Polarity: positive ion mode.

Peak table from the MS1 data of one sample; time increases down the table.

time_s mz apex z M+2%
944 624.647 3.6e1 - -
944 553.563 2.9e1 - -
944 600.554 2.8e1 - -
944 512.532 2.6e1 - -
944 656.626 2.6e1 - -
944 142.993 2.4e1 - -
944 484.493 1.8e1 - -
944 677.680 1.7e1 - -
945 551.539 3.6e1 - -
945 644.614 3.5e1 - -
945 672.649 3.2e1 - -
945 659.642 2.2e1 - -
945 513.532 1.7e1 - -
945 928.265 1.4e1 - -
945 650.669 4.3e1 - -
945 505.259 9.1e0 - -
946 595.598 4.0e1 - -
946 664.670 3.5e1 - -
946 572.522 2.9e1 - -
946 506.472 2.8e1 - -
946 715.194 2.2e1 - -
946 514.537 2.2e1 - -
946 615.565 2.0e1 - -
946 561.522 2.0e1 - -
946 597.615 1.9e1 - -
946 691.691 1.7e1 - -
946 533.490 1.6e1 - -
946 217.109 1.4e1 - -
946 524.523 5.3e1 - -
946 620.616 5.2e1 - -
946 522.507 4.5e1 - -
946 662.670 4.2e1 - -
946 579.580 3.8e1 - -
946 619.605 3.1e1 - -
946 567.574 2.9e1 - -
946 643.597 2.8e1 - -
946 607.593 2.3e1 - -
946 466.426 1.3e1 - -
947 646.633 4.7e1 - -
947 609.626 2.9e1 - -
947 245.885 2.4e1 - -
947 672.657 2.1e1 - -
947 627.554 1.7e1 - -
947 545.487 1.5e1 - -
947 938.617 1.4e1 - -
947 693.732 1.2e1 - -
947 100.958 1.0e1 - -
947 839.543 9.1e0 - -
947 630.603 4.8e1 - -
947 562.536 4.6e1 - -
947 182.972 4.4e1 - -
947 588.556 4.2e1 - -
947 591.567 4.2e1 - -
947 661.644 2.9e1 - -
947 537.526 2.5e1 - -
947 286.914 1.9e1 - -
947 354.201 1.8e1 - -
947 559.505 1.6e1 - -
948 339.350 3.4e1 - -
948 145.958 3.4e1 - -
948 688.670 3.0e1 - -
948 684.650 2.4e1 - -
948 655.611 2.3e1 - -
948 612.654 2.3e1 - -
948 527.538 2.0e1 - -
948 582.602 4.8e1 - -
948 565.553 4.4e1 - -
948 605.586 3.6e1 - -
948 546.506 3.4e1 - -
948 186.985 3.4e1 - -
948 401.292 2.9e1 - -
948 577.564 2.8e1 - -
948 413.276 2.3e1 - -
948 612.538 2.0e1 - -
948 357.269 2.0e1 - -
948 114.015 1.1e1 - -
949 607.604 4.3e1 - -
949 397.218 4.0e1 - -
949 609.617 3.6e1 - -
949 539.551 3.2e1 - -
949 523.505 3.0e1 - -
949 635.626 2.9e1 - -
949 558.495 2.1e1 - -
949 527.550 1.8e1 - -
949 708.746 1.3e1 - -
949 638.655 4.7e1 - -
949 548.520 4.5e1 - -
949 145.963 2.8e1 - -
949 938.603 1.6e1 - -
949 717.721 1.4e1 - -
950 593.595 3.9e1 - -
950 666.685 3.4e1 - -
950 575.541 2.7e1 - -
950 484.399 2.3e1 - -
950 473.351 1.5e1 - -
950 707.494 1.5e1 - -
950 510.502 4.4e1 - -
950 512.522 3.4e1 - -
950 182.192 3.2e1 - -
950 663.670 2.4e1 - -
